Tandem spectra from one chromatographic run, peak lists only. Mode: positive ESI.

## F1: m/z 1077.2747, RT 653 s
vs (over 70%): 1077.2751
w (up to 10%): 226.9530,806.5748,355.0732,356.0728,371.1059,430.9142,360.0230,807.5742,299.0742,808.5807,747.5006,429.0917,357.0756,362.9253,810.6167,373.0833,298.0865,359.0379,430.0950,802.5154,808.5082,146.9850,361.0228,300.0669,432.0958,623.4787,748.4915

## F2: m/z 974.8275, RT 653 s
vs (over 70%): 226.9532
s (30 to 70%): 362.9246,430.9194
m (10 to 30%): 498.9037,294.9407,566.8896
w (up to 10%): 158.9678,498.8583,146.9848,702.8537,227.9489,431.8995,216.9296,780.5637,363.9106,770.5595,634.8879,328.8872,599.4995,843.5854,226.8938,806.5684,218.9200,200.9541,778.5521,775.4928,806.4775,352.9107

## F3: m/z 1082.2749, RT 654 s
vs (over 70%): 1079.2728,1080.2766
s (30 to 70%): 1078.2771
m (10 to 30%): 1079.1720,1082.2770,806.5779,1077.2874
w (up to 10%): 1078.0837,226.9518,810.6013,1078.1385,807.5764,336.9307,808.5856,1077.2251,540.8962,430.9170,474.9537,472.9258,809.5948,404.9161,780.5618,200.9581,1079.0139,1078.0156,676.8806,747.4868,624.5070

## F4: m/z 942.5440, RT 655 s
vs (over 70%): 226.9490
s (30 to 70%): 806.5708
m (10 to 30%): 146.9851,362.9309,200.9533,623.4974,747.5020,270.9873,430.9216,158.9645,807.5710,808.5198,748.4727
w (up to 10%): 749.5023,624.5207,474.9118,702.8448,807.5002,817.5596,744.4538,602.4913,748.5153,447.8948,725.5522,362.8447,259.9307,464.8423,463.2343

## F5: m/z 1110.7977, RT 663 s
vs (over 70%): 430.9118,226.9502
s (30 to 70%): 362.9178,498.8996,566.8866
m (10 to 30%): 158.9651,634.8784,770.8430,294.9306,702.8556,200.9622,226.9118
w (up to 10%): 806.5859,432.9255,778.5103,770.7813,806.5295,216.9153,146.9881,499.9056,838.8201,363.9202,747.5011,270.9686,743.4716,336.9187,809.4337,146.9664

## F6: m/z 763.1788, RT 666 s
vs (over 70%): 763.1813
s (30 to 70%): 226.9542,184.0758
m (10 to 30%): 299.0579,167.0592,216.9174,301.0588
w (up to 10%): 300.0623,239.0925,185.0695,359.0229,240.0924,218.9210,360.0198,200.9569,361.0225,158.9655,429.1005,352.8896,416.0432,357.0607,146.9859,505.1023,225.0510,345.9854,431.0823,417.0266,284.0165

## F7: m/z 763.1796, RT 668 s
vs (over 70%): 763.1788
s (30 to 70%): 184.0765,226.9525
m (10 to 30%): 299.0608,216.9225,167.0549,302.0663,239.0932
w (up to 10%): 300.0579,301.0574,361.0216,359.0259,360.0363,185.0713,158.9686,200.9555,356.0682,362.0266,149.0414,225.0388,415.0435,417.0340,357.0652,416.0365,505.0953,169.0423,221.0863,433.0470

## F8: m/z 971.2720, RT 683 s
vs (over 70%): 226.9513
s (30 to 70%): 362.9260,430.9170
m (10 to 30%): 971.2648,294.9339,146.9843,498.8913
w (up to 10%): 158.9615,566.8875,200.9437,336.9309,135.0025,702.8416,430.8091,431.9227,474.9395,649.4809,226.8929,139.0403,244.9732,496.9246,270.9742,312.0417,404.8964,360.0258,510.2423,832.5884,363.9219

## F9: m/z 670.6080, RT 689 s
vs (over 70%): 670.6091
m (10 to 30%): 226.9506
w (up to 10%): 158.9646,362.9236,216.9008,200.9583,149.0428,312.2921,667.4048,134.9840,148.9541,297.2936

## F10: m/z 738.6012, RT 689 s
vs (over 70%): 670.6097
s (30 to 70%): 671.6122,226.9501
m (10 to 30%): 672.5888
w (up to 10%): 227.9526,362.9150,671.4682,158.9476,397.2212,200.9505,120.9927,430.9242,329.2467,134.0179,270.9782,655.9209

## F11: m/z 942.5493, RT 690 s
vs (over 70%): 226.9520
s (30 to 70%): 158.9671
m (10 to 30%): 146.9847,806.5724,747.4966,807.5731,362.9236,670.6145,430.9196,623.4949,362.9020,808.5795
w (up to 10%): 294.9384,751.5148,498.8881,810.6182,807.5063,270.9497,671.6179,226.9004,270.9800,748.5128,540.8961,671.5563,808.4872,624.5129,431.9202,227.9529

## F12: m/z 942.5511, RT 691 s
vs (over 70%): 226.9545
m (10 to 30%): 806.5667,362.9289,158.9666,146.9824,430.9082,807.5706,670.6057,807.5323,294.9439
w (up to 10%): 623.5068,747.5121,748.4914,808.4713,808.5764,270.9826,601.4998,671.5463,295.9441,430.8774,625.5242,808.5305,200.9554,472.9165,624.4940,566.9025,528.3268,805.5481

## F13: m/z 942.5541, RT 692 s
vs (over 70%): 226.9495
s (30 to 70%): 146.9851
m (10 to 30%): 158.9662,806.5530,362.9241,807.5739,623.5057,747.4953,200.9524
w (up to 10%): 808.5751,430.8760,430.9126,807.5291,670.6011,294.9353,810.6089,624.5084,748.4706,624.4548,810.5679,265.9661,146.9524,227.9575,498.8939,135.0001,809.5807,802.5211,747.3722

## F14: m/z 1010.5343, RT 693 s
vs (over 70%): 226.9502
s (30 to 70%): 430.9066,806.5614
m (10 to 30%): 362.9301,807.5931,623.4856,158.9637,226.9125,747.4818,670.6122,566.8958,294.9319,810.6276,498.9088,802.5453,146.9851
w (up to 10%): 748.5035,338.9588,809.5825,808.5577,804.5200,625.4701,751.4982,806.4025,540.8685,810.5762,200.9607,808.4714

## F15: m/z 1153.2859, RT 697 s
vs (over 70%): 1153.2939,1151.2852
m (10 to 30%): 226.9501,362.9183,472.9034,430.9099,746.8978,474.9375
w (up to 10%): 811.6157,610.9254,806.5939,299.0434,752.5217,294.9461,371.0993,492.9446,404.9243,566.9117,373.0591,270.9528,501.9926,357.0623,810.6195,158.9535,542.9229,794.5016,227.9458,498.8963

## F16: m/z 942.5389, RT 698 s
vs (over 70%): 226.9526
s (30 to 70%): 146.9828
m (10 to 30%): 806.5722,362.9277,807.5626,623.5052,810.6045,158.9676,747.5068,808.5696,430.9080,294.9395,748.5065,158.9409,751.5137
w (up to 10%): 270.9743,437.1819,447.9102,811.5872,810.5525,362.8573,164.9118,566.9174,270.9428,431.9208,670.6151,749.5059,226.8633

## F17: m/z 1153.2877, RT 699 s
vs (over 70%): 1151.2875,1153.2867
w (up to 10%): 226.9479,1151.0549,362.9227,299.0772,359.0182,1150.9982,810.5980,355.0719

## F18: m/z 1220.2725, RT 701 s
vs (over 70%): 541.1216
s (30 to 70%): 615.1429,542.1179,1152.2739,655.1374,543.0935,616.1058,467.1096,1153.2981
m (10 to 30%): 1151.2994,616.1451,226.9501,1154.2990,656.1396,1155.2737,581.1163,657.1274,468.0844,729.1806,617.1420,285.0500,544.1252,608.8633,1154.2501,1154.1594
w (up to 10%): 729.1257,657.0491,507.0892

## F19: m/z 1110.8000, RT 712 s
vs (over 70%): 430.9121
s (30 to 70%): 226.9511,362.9251,498.8954
m (10 to 30%): 634.8751,566.8933,294.9415,702.8638,363.9178
w (up to 10%): 770.8598,270.9630,432.9195,146.9827,770.8127,778.5231,158.9615,832.5745,294.9088,297.0003,410.9597,780.5532,447.8947,567.8674,820.4981,298.0253,567.9053,871.5345,227.9447

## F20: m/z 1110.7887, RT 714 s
vs (over 70%): 226.9530,430.9142
s (30 to 70%): 498.8979,362.9217
m (10 to 30%): 566.8901,806.5757,634.8586,294.9412,158.9625,431.9103,702.8795,702.8441,270.9805,363.9094
w (up to 10%): 770.8401,636.8624,430.8340,294.9180,838.8531,227.9469,781.5165,669.1696,808.5986,361.9348,804.4146,768.5522,416.8646,460.9162

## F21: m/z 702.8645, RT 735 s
vs (over 70%): 226.9523
m (10 to 30%): 158.9655,184.0738
w (up to 10%): 362.9232,430.9077,294.9357,227.9568

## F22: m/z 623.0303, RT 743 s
vs (over 70%): 540.0066,623.0312
s (30 to 70%): 558.0209,477.9883,393.9665
m (10 to 30%): 475.9868,455.9788,415.9713,351.9596,541.0063,413.9834,331.9569
w (up to 10%): 395.9670,287.9505,559.0032,476.9999,333.9406,371.9662,411.9724,416.9544,125.9959,539.8787,245.9333,478.9982,291.9433,352.9523,494.0065,329.9543

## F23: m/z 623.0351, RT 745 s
vs (over 70%): 540.0084,623.0334
s (30 to 70%): 477.9874,558.0156
m (10 to 30%): 475.9941,393.9687,455.9905,413.9760,331.9568
w (up to 10%): 541.0164,457.9825,287.9454,415.9632,391.9850,289.9345,291.9433,540.9883,351.9701,559.0322,269.9380,311.9518,435.9753,290.9331,478.9856,204.9802,333.9543,395.9651,371.9656

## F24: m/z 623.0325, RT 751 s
vs (over 70%): 540.0046,623.0308
s (30 to 70%): 477.9881,558.0149
m (10 to 30%): 393.9672,475.9956,455.9874,413.9736,415.9766,331.9547
w (up to 10%): 351.9608,541.0083,289.9412,457.9839,287.9505,411.9840,559.0221,395.9697,204.9757,291.9334,269.9316,373.9552,478.9854,416.9606,311.9496,539.8854,477.8885,292.9187

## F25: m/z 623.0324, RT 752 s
vs (over 70%): 540.0054,623.0333
s (30 to 70%): 477.9887
m (10 to 30%): 558.0157,393.9698,475.9944,455.9890,413.9745,415.9722,541.0039
w (up to 10%): 331.9489,351.9602,457.9883,478.9887,269.9399,329.9604,353.9518,287.9484,309.9500,559.0207,416.9533,352.9510,411.9817,395.9673,354.9391,333.9453,373.9643,289.9398

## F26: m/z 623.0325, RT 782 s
vs (over 70%): 540.0067,623.0325
s (30 to 70%): 477.9879,558.0143
m (10 to 30%): 393.9697,475.9927,455.9878,331.9554,413.9746,415.9712,541.0086,289.9421
w (up to 10%): 351.9616,457.9796,333.9491,291.9350,478.9915,353.9563,411.9812,329.9539,559.0218,395.9623,204.9758,290.9294,373.9657,287.9508,125.9904,274.9301

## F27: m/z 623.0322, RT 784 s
vs (over 70%): 540.0051,623.0328
s (30 to 70%): 477.9885,558.0168
m (10 to 30%): 455.9879,393.9684,475.9924,413.9764,415.9713,541.0062
w (up to 10%): 331.9549,351.9585,289.9448,457.9810,478.9867,353.9551,290.9280,373.9636,333.9521,349.9636,291.9403,395.9625,309.9521,125.9930,287.9504,269.9354,411.9745

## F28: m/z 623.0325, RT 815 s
vs (over 70%): 540.0064,623.0327
s (30 to 70%): 477.9893,558.0195
m (10 to 30%): 393.9705,475.9925,455.9876,413.9759,415.9717,541.0076,351.9603,331.9543
w (up to 10%): 457.9828,289.9433,333.9478,287.9521,478.9853,559.0201,353.9547,373.9602,269.9391,245.9390,395.9629,311.9505,416.9574,309.9509,391.9766,125.9915

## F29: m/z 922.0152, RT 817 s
vs (over 70%): 922.0159
w (up to 10%): 790.0029,622.0316,353.0055,737.8918,644.0038

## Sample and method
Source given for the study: animalia
Instrument: maXis
Preparation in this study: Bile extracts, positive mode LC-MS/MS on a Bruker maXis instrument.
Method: positive mode LC-MS/MS, maXis
Material: bile
Data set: Bile Extracts from over 1600 animals Positive mode
